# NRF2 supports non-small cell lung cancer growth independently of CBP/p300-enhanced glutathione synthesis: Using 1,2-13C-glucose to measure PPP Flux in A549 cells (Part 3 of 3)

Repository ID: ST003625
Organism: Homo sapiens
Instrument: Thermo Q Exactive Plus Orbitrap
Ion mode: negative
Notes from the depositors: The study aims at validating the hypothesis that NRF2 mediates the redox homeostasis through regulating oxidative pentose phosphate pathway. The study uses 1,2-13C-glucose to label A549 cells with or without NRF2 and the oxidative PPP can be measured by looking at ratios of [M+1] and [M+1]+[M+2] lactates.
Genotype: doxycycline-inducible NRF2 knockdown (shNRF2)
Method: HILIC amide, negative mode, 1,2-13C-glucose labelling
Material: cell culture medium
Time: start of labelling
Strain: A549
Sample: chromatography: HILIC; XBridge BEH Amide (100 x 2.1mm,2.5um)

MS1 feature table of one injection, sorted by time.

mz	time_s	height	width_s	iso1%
125.899	448	1.8e5	4	-
137.026	448	9.2e4	3	-
120.021	449	7.1e4	2	-
96.968	449	8.3e5	26	-
136.990	450	5.9e5	3	-
383.317	450	9.0e4	6	-
134.046	450	7.9e5	25	-
123.901	450	5.5e5	14	-
282.795	451	7.6e4	5	-
60.014	451	9.3e4	6	-
125.899	451	2.1e5	5	-
76.968	451	1.5e5	3	-
116.923	451	1.0e5	4	-
60.031	451	1.5e5	4	-
155.063	451	1.2e5	8	-
60.019	452	2.2e5	5	-
95.980	452	7.5e4	6	-
356.978	452	6.9e4	7	-
154.940	453	1.1e5	2	-
169.876	453	7.8e4	2	-
125.899	453	2.3e5	5	-
62.003	454	2.3e5	4	-
99.924	454	1.6e5	15	-
116.968	454	1.2e5	8	-
116.923	454	1.0e5	4	-
173.031	454	8.3e4	8	-
172.965	455	8.4e4	12	-
155.007	455	1.3e5	14	-
134.046	456	8.2e5	6	-
305.023	456	9.5e4	4	-
282.545	456	7.5e4	5	-
169.876	456	9.1e4	3	-
246.937	456	6.8e4	25	-
116.886	457	1.3e5	3	-
154.938	457	1.2e5	8	-
125.899	457	1.7e5	3	-
243.033	458	8.4e4	8	-
76.969	458	1.4e5	7	-
114.935	458	9.0e5	152	-
169.876	459	9.4e4	7	-
125.899	459	1.9e5	3	-
253.217	459	6.8e4	13	-
116.886	460	1.3e5	4	-
172.883	460	8.4e4	9	-
76.968	461	1.1e5	1	-
172.949	461	8.0e4	3	-
383.317	461	7.0e4	6	-
76.968	462	1.3e5	1	-
125.899	462	2.0e5	3	-
365.556	462	7.2e4	2	-
173.030	463	7.5e4	6	-
62.003	463	2.4e5	6	-
155.007	463	1.2e5	12	-
116.968	463	1.2e5	6	-
155.063	463	1.1e5	6	-
99.924	464	1.4e5	2	-
225.185	464	7.8e4	5	-
116.933	464	4.6e5	8	-
169.876	464	1.2e5	5	-
116.923	464	1.2e5	11	-
172.884	465	7.8e4	7	-
172.949	465	7.8e4	3	-
154.938	465	1.2e5	6	-
116.923	466	1.2e5	8	-
60.019	466	2.0e5	3	-
155.063	466	1.1e5	2	-
116.969	466	1.0e5	3	-
116.886	467	1.3e5	6	-
377.396	467	1.1e5	10	-
116.933	468	4.7e5	4	-
172.965	468	8.6e4	14	-
134.046	468	8.0e5	12	-
125.899	469	1.9e5	5	-
116.933	469	5.0e5	2	-
211.097	469	7.1e4	3	-
60.019	469	2.0e5	3	-
137.026	469	1.4e5	2	-
60.019	470	2.0e5	2	-
125.899	470	1.7e5	2	-
116.968	470	1.2e5	6	-
60.031	470	1.4e5	6	-
155.063	470	1.2e5	6	-
173.031	470	7.8e4	8	-
169.876	471	8.5e4	4	-
116.933	472	4.6e5	2	-
155.007	472	1.4e5	7	-
116.933	472	4.7e5	1	-
172.884	473	7.8e4	7	-
125.899	473	2.0e5	4	-
154.938	473	1.2e5	4	-
142.019	474	2.7e5	6	-
134.046	474	8.4e5	4	-
116.933	474	4.8e5	6	-
134.046	475	7.9e5	2	-
155.064	475	1.1e5	3	-
116.968	475	1.1e5	3	-
61.971	476	2.4e5	2	-
116.886	476	1.2e5	7	-
154.939	476	1.1e5	3	-
125.899	476	2.0e5	2	-
169.876	476	9.6e4	4	-
76.969	479	1.3e5	1	-
